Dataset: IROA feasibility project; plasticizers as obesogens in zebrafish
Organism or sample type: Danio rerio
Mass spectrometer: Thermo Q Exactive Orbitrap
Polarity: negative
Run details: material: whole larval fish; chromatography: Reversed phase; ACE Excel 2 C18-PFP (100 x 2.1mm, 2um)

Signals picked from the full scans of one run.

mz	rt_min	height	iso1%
131.035	4.65	5.2e4	-
111.973	4.65	2.9e4	-
310.931	4.65	2.3e4	-
268.953	4.66	3.6e4	-
198.894	4.67	2.4e4	-
440.885	4.67	2.0e4	-
352.931	4.67	2.0e4	-
202.941	4.67	7.4e4	-
144.975	4.68	2.9e4	-
219.893	4.68	2.1e4	-
88.901	4.68	7.8e4	-
82.971	4.68	2.0e4	-
72.992	4.69	1.5e5	-
128.980	4.71	8.8e4	-
115.015	4.71	2.1e4	-
238.877	4.72	2.1e4	-
286.934	4.72	2.5e4	-
112.989	4.73	2.0e4	-
89.076	4.75	1.1e5	-
88.902	4.77	9.1e4	-
130.014	4.77	2.2e4	-
184.970	4.78	2.4e4	-
302.898	4.80	2.3e4	-
118.992	4.80	2.3e4	-
88.899	4.80	1.5e5	-
290.947	4.80	2.9e4	-
340.937	4.80	2.5e4	-
310.931	4.81	2.2e4	-
88.901	4.82	7.6e4	-
328.907	4.82	3.3e4	-
238.877	4.82	2.7e4	-
198.894	4.82	2.3e4	-
89.011	4.82	1.1e5	-
290.933	4.82	2.0e4	-
219.893	4.84	2.2e4	-
231.978	4.85	2.1e4	-
100.988	4.86	6.6e4	-
170.941	4.86	3.9e4	-
120.002	4.86	2.0e4	-
298.916	4.88	2.6e4	-
222.936	4.88	2.6e4	-
88.902	4.89	8.7e4	-
259.875	4.89	3.2e4	-
148.943	4.89	2.3e4	-
88.899	4.89	1.4e5	-
352.931	4.89	2.3e4	-
290.933	4.92	2.0e4	-
89.075	4.92	1.4e5	-
100.988	4.94	7.6e4	-
88.901	4.94	6.8e4	-
103.003	4.94	2.5e4	-
334.920	4.95	7.7e4	-
184.970	4.96	2.3e4	-
310.931	4.98	2.2e4	-
196.941	4.98	2.1e4	-
88.902	5.00	9.1e4	-
100.988	5.00	7.1e4	-
88.899	5.00	1.5e5	-
162.988	5.03	2.3e4	-
170.020	5.03	2.1e4	-
418.904	5.03	1.2e5	-
88.901	5.03	1.2e5	-
89.076	5.03	8.9e4	-
374.912	5.03	2.6e4	-
100.985	5.04	2.2e4	-
170.921	5.04	2.0e4	-
286.934	5.04	2.5e4	-
238.877	5.04	2.3e4	-
89.075	5.05	1.3e5	-
88.899	5.05	1.2e5	-
144.945	5.05	2.0e4	-
89.076	5.06	7.5e4	-
308.930	5.06	2.3e4	-
157.979	5.08	2.3e4	-
160.918	5.08	1.9e4	-
219.893	5.09	2.0e4	-
352.931	5.09	2.0e4	-
156.962	5.11	2.5e4	-
424.921	5.11	5.2e4	-
310.931	5.13	2.3e4	-
240.910	5.14	6.4e4	-
89.074	5.14	1.5e5	-
88.899	5.14	1.0e5	-
88.901	5.15	1.4e5	-
222.937	5.15	2.9e4	-
211.981	5.16	2.6e4	-
112.989	5.17	2.2e4	-
89.076	5.17	6.1e4	-
89.074	5.20	1.1e5	-
144.945	5.20	2.2e4	-
88.899	5.20	1.1e5	-
118.992	5.21	2.1e4	-
256.902	5.21	2.1e4	-
308.914	5.21	2.3e4	-
120.002	5.22	1.9e4	-
231.978	5.22	2.1e4	-
118.987	5.26	5.0e4	-
238.878	5.26	2.1e4	-
330.922	5.26	2.0e4	-
92.007	5.27	7.0e4	-
198.894	5.28	2.3e4	-
118.992	5.29	2.1e4	-
219.893	5.30	2.5e4	-
221.941	5.30	2.9e4	-
231.978	5.30	2.5e4	-
78.958	5.31	2.0e4	-
100.988	5.31	8.3e4	-
308.930	5.32	2.1e4	-
320.060	5.34	5.4e4	-
89.074	5.35	1.5e5	-
88.899	5.35	1.4e5	-
219.893	5.35	2.7e4	-
364.051	5.35	3.4e4	-
254.089	5.35	3.3e4	-
156.962	5.36	2.2e4	-
298.916	5.37	3.0e4	-
89.076	5.38	1.2e5	-
100.988	5.39	6.8e4	-
180.999	5.39	2.5e4	-
196.941	5.41	2.1e4	-
100.988	5.42	8.4e4	-
530.879	5.42	2.5e4	-
138.965	5.44	4.7e4	-
88.901	5.45	1.1e5	-
352.931	5.47	2.0e4	-
118.992	5.49	2.2e4	-
100.988	5.51	9.2e4	-
302.899	5.52	2.0e4	-
530.879	5.54	2.8e4	-
100.988	5.55	7.4e4	-
146.946	5.55	5.5e4	-
88.901	5.55	9.3e4	-
89.076	5.55	9.2e4	-
256.955	5.56	5.2e4	-
298.916	5.56	2.2e4	-
230.975	5.56	2.2e4	-
82.971	5.57	2.1e4	-
88.899	5.57	1.5e5	-
134.994	5.57	1.4e5	-
156.962	5.59	2.4e4	-
78.958	5.59	2.2e4	-
80.974	5.59	3.9e4	-
144.945	5.60	2.3e4	-
178.957	5.62	2.9e4	-
89.075	5.63	1.3e5	-
340.937	5.63	2.3e4	-
100.988	5.64	7.3e4	-
100.988	5.65	7.4e4	-
88.899	5.66	1.2e5	-
118.992	5.66	1.9e4	-
144.923	5.68	2.4e4	-
89.076	5.68	6.2e4	-
100.988	5.69	8.1e4	-
246.944	5.71	2.9e4	-
298.916	5.71	2.4e4	-
144.976	5.71	2.4e4	-
88.899	5.75	1.3e5	-
100.988	5.75	7.0e4	-
88.902	5.75	6.9e4	-
120.002	5.77	2.3e4	-
157.979	5.79	2.3e4	-
89.075	5.81	1.4e5	-
312.895	5.84	2.3e4	-
88.966	5.84	1.4e5	-
88.899	5.84	9.6e4	-
92.025	5.84	4.0e4	-
100.988	5.86	5.6e4	-
89.075	5.88	1.2e5	-
88.902	5.88	6.5e4	-
196.941	5.89	2.1e4	-
174.004	5.93	3.5e4	-
184.970	5.93	2.9e4	-
208.917	5.93	2.5e4	-
309.110	5.94	2.0e4	-
189.999	5.94	2.6e4	-
100.988	5.96	4.6e4	-
89.075	5.96	1.3e5	-
88.902	5.96	6.5e4	-
88.899	5.97	1.2e5	-
89.024	5.97	4.0e4	-
211.981	5.98	4.2e4	-
100.988	5.99	5.2e4	-
112.989	5.99	2.2e4	-
160.842	5.99	2.2e4	-
92.025	6.01	7.8e4	-
304.525	6.01	2.1e4	26
187.108	6.03	2.9e4	-
206.032	6.05	5.1e4	-
164.058	6.05	4.6e4	-
208.048	6.05	3.3e4	-
207.040	6.05	2.5e4	-
162.041	6.05	2.9e4	-
304.525	6.06	2.7e4	-
92.007	6.06	7.1e4	-
131.035	6.07	1.1e5	6
88.899	6.07	9.4e4	-
89.075	6.07	1.0e5	-
112.989	6.08	2.4e4	-
88.901	6.08	6.4e4	-
158.009	6.09	5.0e4	-
88.965	6.09	1.1e5	-
92.025	6.09	9.6e4	-
231.025	6.09	3.5e4	-
117.019	6.09	2.7e4	-
148.025	6.09	1.2e5	5
303.049	6.10	8.4e4	-
313.078	6.10	7.3e4	17
115.999	6.10	6.3e4	-
155.010	6.10	4.8e4	-
115.015	6.10	4.2e4	-
269.090	6.10	3.9e4	-
379.050	6.10	7.3e4	16
135.030	6.10	5.6e4	-
535.155	6.10	4.3e4	34
403.048	6.10	3.9e4	-
325.032	6.10	3.5e4	-
397.030	6.11	6.7e4	20
305.048	6.11	3.2e4	-
365.051	6.11	2.7e4	-
204.015	6.11	2.1e4	-
198.894	6.11	2.0e4	-
132.995	6.11	3.4e4	-
298.916	6.12	2.7e4	-
92.007	6.13	7.8e4	-
101.007	6.13	4.1e4	-
112.004	6.14	1.3e5	-
185.020	6.14	2.9e4	-
134.009	6.14	2.1e4	-
146.010	6.14	6.6e4	-
127.999	6.14	4.9e4	-
201.015	6.14	4.7e4	-
78.958	6.14	2.2e4	-
99.019	6.16	8.1e4	-
133.014	6.16	5.4e4	-
89.076	6.16	4.3e4	-
308.915	6.16	2.1e4	-
89.011	6.17	7.1e4	-
88.983	6.18	1.4e5	-
316.039	6.18	5.6e4	23
633.084	6.18	2.9e4	-
112.989	6.18	2.4e4	-
159.066	6.19	1.4e5	9
101.024	6.19	4.3e4	-
97.065	6.19	4.5e4	-
227.054	6.20	3.5e4	-
100.988	6.20	3.2e4	-
160.842	6.20	2.5e4	-
103.999	6.20	2.3e4	-
103.014	6.21	7.1e4	-
305.941	6.21	2.1e4	-
132.030	6.21	1.3e5	-
92.025	6.22	9.6e4	-
149.009	6.22	5.3e4	-
89.076	6.22	6.1e4	-
88.901	6.22	4.4e4	-
237.087	6.23	7.7e4	9
187.035	6.23	6.2e4	-
318.060	6.23	3.5e4	-
412.041	6.23	2.0e4	-
231.931	6.23	2.0e4	-
328.089	6.24	1.5e5	12
350.071	6.24	9.0e4	16
100.988	6.24	3.5e4	-
310.931	6.24	3.1e4	-
394.060	6.24	2.0e4	-
104.035	6.24	2.0e4	-
92.025	6.26	1.1e5	-
106.041	6.27	4.3e4	-
313.060	6.27	2.4e4	-
88.899	6.27	6.0e4	-
231.956	6.27	2.7e4	-
282.069	6.28	3.7e4	-
138.031	6.28	1.1e5	-
99.019	6.28	1.1e5	-
139.015	6.28	6.9e4	-
142.015	6.28	6.0e4	-
306.066	6.28	3.9e4	-
368.036	6.28	3.7e4	-
344.038	6.28	3.0e4	-
228.050	6.28	2.7e4	-
232.059	6.29	1.4e5	13
300.049	6.29	1.3e5	6
92.025	6.29	1.1e5	-
169.088	6.29	6.8e4	-
294.029	6.29	6.0e4	10
97.004	6.29	4.2e4	-
221.941	6.29	2.7e4	-
132.995	6.29	2.6e4	-
628.069	6.29	2.3e4	-
272.052	6.30	2.2e4	-
316.532	6.30	6.1e4	23
313.531	6.30	2.0e4	-
222.026	6.31	4.0e4	-
223.034	6.31	5.1e4	-
180.052	6.31	4.4e4	-
160.025	6.31	3.9e4	-
178.036	6.31	2.0e4	-
619.106	6.32	2.3e4	-
102.019	6.33	1.1e5	-
88.966	6.33	8.2e4	-
137.981	6.33	2.2e4	-
88.901	6.33	3.3e4	-
89.024	6.35	3.9e4	-
136.932	6.35	2.3e4	-
87.008	6.36	8.4e4	-
319.066	6.36	4.4e4	-
89.074	6.37	8.0e4	-
88.899	6.37	6.8e4	-
74.024	6.37	2.3e4	-
261.951	6.38	2.0e4	-
199.981	6.38	4.1e4	-
92.025	6.39	1.1e5	-
219.893	6.39	2.2e4	-
314.024	6.40	3.1e4	-
99.019	6.40	9.5e4	-
312.095	6.41	3.9e4	-
334.076	6.41	3.7e4	-
88.902	6.42	3.7e4	-
643.119	6.42	2.1e4	-
89.075	6.43	7.8e4	-
88.899	6.43	7.1e4	-
86.024	6.43	5.8e4	-
103.014	6.44	7.3e4	-
308.914	6.45	2.0e4	-
259.876	6.46	2.1e4	-
75.008	6.46	1.2e5	-
147.041	6.46	2.3e4	-
118.015	6.46	1.3e5	-
169.026	6.46	7.1e4	-
127.999	6.46	2.9e4	-
171.041	6.47	8.2e4	-
100.988	6.48	2.1e4	-
144.030	6.48	7.3e4	-
215.031	6.48	3.2e4	-
89.076	6.49	5.1e4	-
88.901	6.49	3.7e4	-
129.031	6.49	7.9e4	-
652.079	6.49	2.8e4	-
325.536	6.50	1.6e5	22
87.008	6.50	8.7e4	-
153.030	6.50	6.8e4	-
127.015	6.50	5.6e4	-
198.936	6.50	1.4e5	-
89.075	6.50	7.4e4	-
571.130	6.50	2.1e4	-
127.999	6.50	2.0e4	-
217.111	6.52	2.2e4	-
242.042	6.52	3.8e4	-
515.128	6.53	3.4e4	-
146.046	6.53	2.6e4	-
237.088	6.53	6.2e4	19
634.105	6.53	1.5e5	23
610.093	6.55	6.5e4	20
92.007	6.56	7.4e4	-
478.057	6.56	2.3e4	-
127.999	6.56	2.4e4	-
650.099	6.57	6.9e4	32
283.069	6.57	3.5e4	-
157.025	6.58	8.6e4	-
105.019	6.58	2.5e4	-
117.030	6.58	2.1e4	-
92.025	6.59	1.2e5	-
251.066	6.59	2.4e4	-
252.074	6.59	3.7e4	-
100.040	6.59	3.2e4	-
250.057	6.60	4.4e4	-
89.075	6.60	6.4e4	-
539.140	6.61	4.1e4	-
549.088	6.61	2.2e4	-
196.036	6.61	2.0e4	-
218.104	6.62	8.8e4	10
152.978	6.63	5.3e4	-
89.075	6.63	7.0e4	-
331.079	6.63	5.2e4	11
88.899	6.63	6.3e4	-
355.076	6.63	2.9e4	-
88.902	6.64	2.7e4	-
244.130	6.64	2.3e4	-
222.063	6.64	2.1e4	-
92.007	6.65	6.7e4	-
199.006	6.66	3.0e4	-
438.566	6.66	2.0e4	-
109.004	6.67	2.7e4	-
230.114	6.67	7.4e4	-
96.009	6.67	6.9e4	-
222.096	6.68	3.8e4	-
98.024	6.68	1.3e5	-
572.115	6.68	2.8e4	-
208.048	6.69	5.6e4	-
88.901	6.69	2.8e4	-
166.073	6.69	2.1e4	-
164.058	6.69	5.9e4	-
254.054	6.69	2.6e4	-
351.130	6.70	3.2e4	-
198.051	6.71	3.2e4	-
183.041	6.71	2.7e4	-
226.047	6.71	2.5e4	-
112.015	6.71	2.0e4	-
123.020	6.71	8.8e4	-
126.019	6.71	5.3e4	-
